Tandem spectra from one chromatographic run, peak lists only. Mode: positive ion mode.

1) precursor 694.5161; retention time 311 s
m/z, Abund
264.2685, 1
280.2616, 2
346.0130, 1
448.7809, 2
449.2831, 1
474.4666, 10
475.4698, 3
492.4761, 12
493.4790, 2
498.4910, 1
610.3909, 1
654.4124, 4
655.4183, 2
664.9777, 7
665.4815, 6
692.2784, 1
692.7963, 2
694.5158, 100

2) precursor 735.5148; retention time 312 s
m/z, Abund
184.0728, 13
444.2173, 20
459.7719, 12
474.4695, 9
503.2933, 8
514.4581, 23
552.4734, 13
624.3959, 11
638.4495, 46
639.4631, 7
675.9716, 22
676.4684, 23
677.5497, 16
697.5254, 100
698.5277, 26
705.5074, 44
706.0087, 35
715.4263, 8

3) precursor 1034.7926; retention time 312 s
m/z, Abund
514.4568, 5
515.4645, 2
638.4517, 15
639.4619, 3
697.4800, 2
697.5256, 100
698.5276, 21
1031.8149, 1
1032.2886, 4
1034.7936, 34

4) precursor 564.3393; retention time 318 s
m/z, Abund
203.1427, 3
217.1577, 2
219.1736, 72
260.1637, 27
282.0444, 1
283.0466, 1
346.1767, 47
547.3320, 2
564.3437, 100

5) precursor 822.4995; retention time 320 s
m/z, Abund
125.0008, 1
184.0727, 15
304.0248, 1
368.1587, 1
586.3254, 3
604.3347, 1
639.4983, 2
664.4729, 1
719.4127, 1
723.5353, 1
724.5364, 1
724.5549, 1
740.0043, 1
740.5215, 2
763.4884, 2
766.4420, 1
804.5577, 3
822.5056, 100

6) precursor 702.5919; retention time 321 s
m/z, Abund
86.0972, 2
124.9995, 5
184.0729, 100
185.0756, 39
684.5545, 7
700.3019, 4

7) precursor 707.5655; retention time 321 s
m/z, Abund
184.0728, 2
185.0765, 1
494.4925, 2
500.4814, 2
518.4940, 1
524.5022, 18
648.4953, 29
707.5688, 100

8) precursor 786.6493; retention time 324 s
m/z, Abund
86.0963, 9
184.0723, 13
198.0871, 3
350.1711, 1
603.5399, 1
701.5006, 1
715.5731, 4
723.5423, 2
726.4938, 1
728.5173, 1
784.1111, 1
786.6481, 100

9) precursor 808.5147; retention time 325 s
m/z, Abund
184.0718, 12
185.0755, 1
540.4750, 13
625.5159, 6
643.4135, 1
662.4666, 1
663.4746, 5
664.4684, 27
723.5419, 89
726.5510, 2
749.5088, 5
808.5201, 100

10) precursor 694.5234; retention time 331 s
m/z, Abund
124.9997, 5
184.0731, 54
185.0745, 3
186.0772, 1
186.1349, 1
303.1433, 1
481.4878, 2
488.4826, 3
511.5023, 3
579.5318, 14
634.4316, 1
635.4939, 9
662.4456, 2
662.4732, 4
692.2952, 2
694.5219, 100

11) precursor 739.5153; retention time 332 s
m/z, Abund
162.9537, 2
184.0723, 3
556.4451, 2
556.5052, 11
680.4407, 18
680.5014, 5
739.5129, 100

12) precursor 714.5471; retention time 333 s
m/z, Abund
184.0736, 1
262.2523, 1
346.0117, 1
461.7868, 2
489.4832, 1
491.4991, 1
518.4904, 1
529.4783, 4
530.4800, 1
530.4929, 2
531.4843, 10
654.4742, 5
655.4439, 1
655.4748, 20
684.9885, 1
696.5343, 1
712.2557, 1
714.5482, 100

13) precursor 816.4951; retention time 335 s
m/z, Abund
184.0724, 8
409.1723, 2
431.2180, 1
490.2839, 4
599.4990, 4
621.4715, 1
633.4120, 1
757.4191, 18
758.5679, 1
776.5344, 1
816.4922, 100

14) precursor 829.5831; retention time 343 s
m/z, Abund
184.0726, 10
219.1740, 2
451.3023, 1
503.3302, 1
601.3020, 1
646.4824, 2
710.4204, 1
730.5368, 1
769.4867, 2
770.4739, 4
811.6661, 1
829.5817, 100

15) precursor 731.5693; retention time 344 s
m/z, Abund
124.9994, 3
184.0727, 100
185.0756, 24
729.1853, 4

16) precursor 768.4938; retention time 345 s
m/z, Abund
146.9818, 1
162.9541, 3
184.0723, 9
547.4693, 3
569.4542, 4
585.4251, 1
693.4456, 2
709.4190, 23
709.4847, 1
752.5240, 2
766.0486, 1
768.4916, 100

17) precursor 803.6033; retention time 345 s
m/z, Abund
146.9799, 7
184.0720, 27
219.1727, 9
220.1759, 5
413.2618, 4
598.4880, 8
619.4675, 16
620.4702, 100
743.4576, 9
744.4631, 96

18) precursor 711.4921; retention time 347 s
m/z, Abund
146.9816, 3
506.4903, 2
528.4749, 72
570.4602, 3
650.3747, 2
652.4672, 100

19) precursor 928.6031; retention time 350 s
m/z, Abund
184.0715, 5
341.3053, 1
624.2972, 1
624.5057, 3
625.5151, 9
647.5049, 1
651.5350, 100
809.4409, 4
824.5175, 3
868.5090, 4
910.4932, 2
910.5954, 5
911.5641, 18
911.5944, 1

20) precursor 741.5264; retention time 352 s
m/z, Abund
86.0958, 1
162.9548, 3
184.0734, 8
503.2871, 1
542.4917, 13
558.4706, 3
666.4857, 4
680.2699, 1
682.4562, 29
725.5540, 2
726.5612, 1
739.1368, 1
739.1671, 1
741.5294, 100

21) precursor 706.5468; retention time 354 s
m/z, Abund
86.0972, 1
124.9994, 3
184.0730, 100
185.0760, 44
186.0775, 35
187.0804, 5
688.5721, 4
703.5745, 1
704.3152, 2

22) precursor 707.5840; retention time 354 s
m/z, Abund
125.0000, 1
184.0726, 25
185.0758, 14
186.0771, 17
187.0798, 4
188.0814, 1
689.5754, 1
705.2953, 1
707.5869, 100

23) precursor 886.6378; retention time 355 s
m/z, Abund
104.1090, 1
184.0736, 16
264.2713, 1
367.1415, 1
520.5001, 1
685.5665, 1
703.5736, 17
804.5527, 1
826.5369, 1
886.6380, 100

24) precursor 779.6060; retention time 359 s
m/z, Abund
146.9813, 13
184.0728, 52
574.4908, 19
595.4678, 12
596.4720, 90
719.4605, 10
720.4644, 100

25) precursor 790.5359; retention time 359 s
m/z, Abund
86.0974, 1
146.9799, 1
184.0726, 7
299.2556, 1
369.3502, 6
404.3873, 2
489.2365, 1
585.4839, 2
607.4658, 17
703.5709, 1
731.4586, 17
778.5297, 1
780.5532, 1
790.5350, 100

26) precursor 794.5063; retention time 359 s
m/z, Abund
162.9565, 2
184.0726, 14
185.0767, 1
198.0899, 1
502.3309, 1
573.4765, 1
573.4957, 1
607.4681, 1
611.4387, 2
611.4915, 1
709.5790, 1
731.4697, 1
735.4331, 20
782.4978, 1
791.9994, 1
794.5078, 100

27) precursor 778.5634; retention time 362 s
m/z, Abund
146.9809, 11
184.0723, 10
185.0756, 2
463.2216, 2
573.4865, 18
595.4693, 89
719.4618, 100
776.0294, 5

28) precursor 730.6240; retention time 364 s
m/z, Abund
86.0972, 2
124.9995, 4
184.0730, 100
185.0757, 33
671.4521, 1
712.5839, 7
728.2322, 4

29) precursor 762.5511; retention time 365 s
m/z, Abund
184.0727, 9
185.0759, 1
447.2448, 1
478.3282, 1
478.3405, 1
479.3295, 1
500.3253, 1
501.3145, 1
503.3344, 1
573.4867, 2
577.5089, 1
579.4908, 6
599.4924, 1
621.4868, 14
703.4705, 5
704.5750, 2
760.1029, 2
762.5511, 100

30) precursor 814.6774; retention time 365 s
m/z, Abund
86.0971, 8
184.0727, 18
198.0870, 3
599.5018, 3
621.4838, 6
628.5361, 1
631.4699, 1
631.5179, 2
670.4339, 1
673.5119, 2
729.5266, 1
743.6068, 3
745.4727, 1
755.4625, 2
756.5543, 27
804.5526, 2
812.0424, 1
814.6787, 100

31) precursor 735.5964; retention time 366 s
m/z, Abund
184.0727, 100
185.0760, 37
186.0776, 32
187.0802, 5
520.5066, 5
522.5264, 6
528.5110, 5
546.5259, 6
552.5322, 45
676.5240, 79
706.0177, 7

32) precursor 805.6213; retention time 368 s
m/z, Abund
124.9999, 1
146.9816, 2
184.0731, 70
600.5056, 3
621.4855, 3
622.4890, 17
745.4787, 2
746.4812, 21
787.6106, 2
802.9597, 1
803.0125, 1
805.6174, 100

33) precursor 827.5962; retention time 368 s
m/z, Abund
125.0013, 1
184.0728, 20
185.0765, 2
472.2491, 1
531.3273, 1
622.4837, 1
627.5317, 1
628.5326, 1
644.5387, 6
645.4836, 3
678.4508, 1
768.5275, 8
769.4787, 4
798.0382, 1
806.5567, 1
824.9491, 1
827.6000, 100

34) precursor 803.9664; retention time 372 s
m/z, Abund
86.0980, 6
125.0001, 2
146.9818, 5
184.0731, 73
185.0760, 8
186.0776, 2
198.0889, 2
313.2781, 2
599.5005, 13
619.4944, 2
621.4842, 100
717.5930, 2
732.6147, 2
745.4766, 94
782.5645, 2
784.5803, 2
801.0160, 2
801.9704, 4

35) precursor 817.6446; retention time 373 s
m/z, Abund
86.0972, 4
184.0733, 14
185.0754, 1
198.0887, 2
550.3325, 1
634.4880, 1
645.4866, 2
646.4893, 1
746.5656, 6
758.4827, 1
769.4782, 2
805.5569, 1
806.5657, 10
807.5740, 2
817.6345, 100

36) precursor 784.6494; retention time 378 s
m/z, Abund
86.0975, 2
125.0000, 6
184.0731, 100
185.0758, 53
186.0776, 27
497.3432, 1
498.3462, 1
782.0498, 8

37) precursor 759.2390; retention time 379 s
m/z, Abund
86.0977, 4
125.0000, 7
184.0725, 100
184.9569, 4
185.0748, 30
496.3387, 2
497.3420, 2
576.5047, 1
757.1283, 9

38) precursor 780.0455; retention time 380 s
m/z, Abund
86.0975, 1
146.9811, 12
184.0726, 15
465.2361, 3
575.5001, 21
597.4835, 79
721.4752, 100
758.5698, 1
759.5703, 3
760.5727, 3
778.0316, 4
780.0419, 2

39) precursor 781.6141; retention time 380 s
m/z, Abund
146.9810, 10
184.0728, 100
575.4995, 3
576.5052, 15
597.4847, 11
598.4877, 62
721.4802, 9
722.4798, 76
758.5706, 4

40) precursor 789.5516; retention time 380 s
m/z, Abund
184.0729, 7
185.0780, 1
478.3266, 11
479.3312, 2
502.3286, 6
503.3379, 1
526.3261, 7
527.3332, 1
575.5020, 3
598.4877, 3
599.5015, 1
649.4164, 1
661.4200, 6
661.9247, 2
688.2769, 2
722.4727, 2
761.4501, 1
789.5414, 100

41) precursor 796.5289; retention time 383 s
m/z, Abund
162.9548, 5
184.0720, 100
198.0873, 10
579.5359, 13
580.5363, 33
613.4585, 6
737.4514, 58
779.5633, 7
796.5200, 45

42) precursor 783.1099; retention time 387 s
m/z, Abund
86.0969, 2
124.9997, 4
184.0729, 100
185.0757, 25
781.0445, 6

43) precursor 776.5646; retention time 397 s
m/z, Abund
124.9989, 5
184.0728, 100
185.0775, 8
186.0796, 12
385.2732, 23
386.2772, 58
387.2800, 40
390.2753, 19
391.2811, 32
392.2824, 17
528.3539, 11
601.5250, 11
607.5110, 7
635.5339, 31
710.4697, 5
758.5324, 8
766.5724, 4
772.5784, 23

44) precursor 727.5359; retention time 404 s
m/z, Abund
203.1809, 2
204.1814, 1
267.2846, 2
268.2918, 1
269.2271, 1
361.2753, 5
362.2766, 13
363.2796, 12
364.2814, 10
365.2639, 7
366.2659, 7
367.2713, 3
485.2822, 1
486.2993, 1
585.5195, 3
586.5269, 28
709.5260, 1
727.5378, 100

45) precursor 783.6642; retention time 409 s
m/z, Abund
86.0975, 1
124.9995, 2
146.9814, 3
184.0733, 100
185.0760, 3
578.5214, 4
599.5001, 2
600.5038, 13
723.4927, 2
724.4962, 17
765.6267, 3
781.1045, 2

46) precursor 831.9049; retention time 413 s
m/z, Abund
86.0966, 1
146.9813, 5
184.0733, 11
341.3032, 2
489.2439, 2
627.5329, 7
647.4160, 1
648.5685, 12
649.5154, 93
772.5616, 19
773.5084, 100
810.6086, 1
811.6017, 2
829.9046, 2

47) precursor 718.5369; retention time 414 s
m/z, Abund
184.0720, 14
577.5179, 100
718.5464, 65

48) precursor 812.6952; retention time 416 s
m/z, Abund
86.0971, 2
124.9994, 6
184.0723, 100
185.0750, 53
186.0769, 26
525.3743, 2
809.9882, 10

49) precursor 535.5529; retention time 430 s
m/z, Abund
82.0666, 1
252.2683, 12
253.2716, 11
264.2684, 96
265.2719, 100
270.2782, 3
271.2827, 2
282.2792, 16
283.2825, 19
505.5175, 7
517.5179, 23
533.8115, 2

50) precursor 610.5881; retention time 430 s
m/z, Abund
59.0619, 17
121.1015, 1
122.1006, 1
264.2681, 1
283.2630, 4
283.2771, 1
311.2978, 2
312.2592, 5
313.2665, 3
337.2726, 4
338.2723, 1
338.2892, 2
339.2783, 5
534.5205, 4
575.4961, 13
592.5632, 1
593.5049, 2
610.5865, 100

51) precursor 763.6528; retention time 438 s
m/z, Abund
86.0972, 2
124.9994, 4
184.0725, 100
185.0753, 34
511.3573, 2
761.1444, 7

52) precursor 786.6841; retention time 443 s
m/z, Abund
86.0972, 1
124.9994, 4
184.0728, 100
185.0755, 24
768.6454, 6
784.1197, 4

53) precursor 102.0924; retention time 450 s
m/z, Abund
57.0731, 2
58.0672, 11
60.0468, 100
60.0829, 44
61.0671, 1
72.0834, 1
74.0975, 6
102.0915, 41

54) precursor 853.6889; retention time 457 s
m/z, Abund
184.0724, 9
612.5716, 4
670.6084, 64
736.5631, 5
794.5173, 19
794.6008, 100
795.6350, 16
823.6301, 4

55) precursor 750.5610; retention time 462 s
m/z, Abund
88.1125, 12
184.0729, 3
185.0779, 1
390.2726, 1
495.2602, 1
607.3878, 2
663.4555, 2
748.1653, 1
750.5552, 100

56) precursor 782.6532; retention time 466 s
m/z, Abund
125.0007, 3
184.0734, 100
264.2700, 10
599.4999, 9
602.5864, 21
604.6031, 3
620.5962, 6
641.5869, 59
723.4958, 12
723.5441, 5
782.6480, 95

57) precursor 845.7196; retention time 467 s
m/z, Abund
86.0975, 6
184.0729, 77
198.0881, 5
662.5437, 3
683.6343, 2
774.5944, 20
785.5199, 6
786.5479, 23
786.5740, 2
787.6058, 6
787.6673, 100
816.0910, 3
816.6132, 2
827.7065, 5
843.0280, 1

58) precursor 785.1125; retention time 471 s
m/z, Abund
124.9996, 2
184.0723, 100
185.0762, 4
264.2674, 8
265.2736, 4
587.5969, 5
589.6197, 1
602.5314, 1
604.6015, 8
605.6069, 16
622.6203, 1
623.6133, 2
726.5146, 2
766.6557, 5
767.6603, 39
785.1052, 2

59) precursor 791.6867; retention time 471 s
m/z, Abund
125.0001, 1
184.0725, 26
185.0763, 10
186.0776, 9
187.0809, 2
773.6701, 1
789.0831, 1
791.6797, 100

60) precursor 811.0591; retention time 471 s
m/z, Abund
184.0724, 100
185.0769, 3
264.2681, 11
265.2723, 3
612.6079, 3
613.6096, 4
626.5820, 9
627.5869, 40
628.5895, 29
630.6196, 7
631.6212, 12
750.5723, 5
751.5801, 65
752.5831, 62
787.6666, 5
792.6685, 15
793.6731, 36
809.0396, 4

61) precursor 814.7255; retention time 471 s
m/z, Abund
86.0970, 2
124.9998, 4
184.0728, 100
185.0755, 33
796.6776, 11
812.0602, 6

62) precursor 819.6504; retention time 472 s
m/z, Abund
184.0724, 13
185.0761, 2
504.8441, 1
517.8545, 1
586.5928, 2
604.6028, 4
605.6046, 1
612.6075, 3
613.6091, 1
630.6205, 4
636.6253, 6
760.5289, 1
760.6188, 18
761.5827, 1
766.5464, 1
790.1160, 6
790.6156, 5
819.6572, 100

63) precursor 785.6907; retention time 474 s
m/z, Abund
184.0727, 50
185.0758, 2
252.2679, 1
264.2684, 18
265.2717, 12
282.2791, 2
283.2826, 1
575.5972, 2
586.5911, 2
587.5947, 10
589.6116, 2
602.5184, 1
604.6028, 7
605.6054, 41
622.6145, 1
623.6163, 6
726.5140, 2
767.6581, 100

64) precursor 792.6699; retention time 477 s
m/z, Abund
184.0716, 12
185.0762, 2
186.0767, 1
252.2678, 1
262.2536, 1
264.2677, 14
282.2798, 1
600.6074, 1
612.6050, 5
614.6224, 2
630.6213, 2
733.5986, 1
790.1294, 1
792.6689, 100

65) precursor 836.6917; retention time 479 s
m/z, Abund
652.6013, 9
653.6047, 53
776.5946, 10
777.5980, 100
833.9753, 4

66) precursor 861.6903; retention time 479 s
m/z, Abund
556.3589, 1
652.5991, 2
653.6050, 7
678.5469, 1
678.6159, 11
752.5817, 1
776.5873, 1
777.5974, 7
802.6097, 14
810.6528, 1
811.6561, 1
831.6423, 3
832.1453, 1
833.1618, 1
835.6667, 2
836.6672, 4
837.6724, 1
861.6812, 100

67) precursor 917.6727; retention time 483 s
m/z, Abund
104.1055, 2
184.0721, 9
652.5995, 9
667.6194, 2
776.5904, 14
791.6133, 1
832.5823, 1
834.5504, 1
835.6669, 69
850.6725, 3
857.6043, 2
887.6147, 1
888.1121, 1
917.6694, 100

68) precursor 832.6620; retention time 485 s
m/z, Abund
184.0724, 8
185.0768, 1
359.2563, 1
361.2738, 1
387.2916, 1
446.3401, 1
612.6080, 1
627.5339, 1
630.6204, 1
649.5150, 5
773.5088, 6
773.6335, 1
803.1167, 1
803.6271, 1
829.9666, 1
832.6651, 100

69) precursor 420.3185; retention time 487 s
m/z, Abund
118.9210, 2
149.0224, 2
162.9466, 20
180.9574, 2
184.0735, 2
222.0180, 3
240.0308, 3
264.2672, 9
288.1991, 4
313.0045, 4
323.0048, 2
325.0414, 6
338.9698, 2
343.0537, 2
355.0869, 2
411.3152, 22
411.8171, 8
420.3203, 100

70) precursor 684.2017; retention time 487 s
m/z, Abund
73.0482, 1
149.0445, 1
207.0340, 1
221.0848, 3
225.0455, 1
266.9998, 3
281.0493, 4
299.0674, 2
341.0178, 14
355.0703, 9
359.0284, 4
400.9843, 2
429.0883, 26
445.1250, 1
475.0113, 2
489.0537, 2
666.6352, 2
684.2026, 100

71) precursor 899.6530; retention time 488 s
m/z, Abund
542.3270, 1
694.6231, 1
716.6021, 3
780.5568, 1
839.5980, 1
840.5953, 14
899.6650, 100

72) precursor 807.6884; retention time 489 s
m/z, Abund
184.0728, 8
600.6080, 1
624.5015, 1
624.5693, 3
624.6266, 8
748.4968, 1
748.5682, 5
748.6197, 20
801.6824, 1
807.6932, 100

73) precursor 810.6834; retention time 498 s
m/z, Abund
146.9804, 5
184.0724, 78
264.2685, 5
605.5479, 6
626.5813, 7
627.5303, 17
627.5869, 49
630.6184, 11
632.6343, 3
669.6128, 6
750.5771, 6
751.5255, 30
751.5787, 100
808.0212, 3

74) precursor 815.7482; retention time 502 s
m/z, Abund
86.0972, 3
124.9994, 6
184.0725, 100
614.6218, 1
738.6151, 1
797.6893, 15
813.0735, 8

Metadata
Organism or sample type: Homo sapiens
Preparation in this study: Serum lipid extraction.
Sample: method: LC-QTOF positive mode; material: serum; clinical group: secondary progressive multiple sclerosis
Data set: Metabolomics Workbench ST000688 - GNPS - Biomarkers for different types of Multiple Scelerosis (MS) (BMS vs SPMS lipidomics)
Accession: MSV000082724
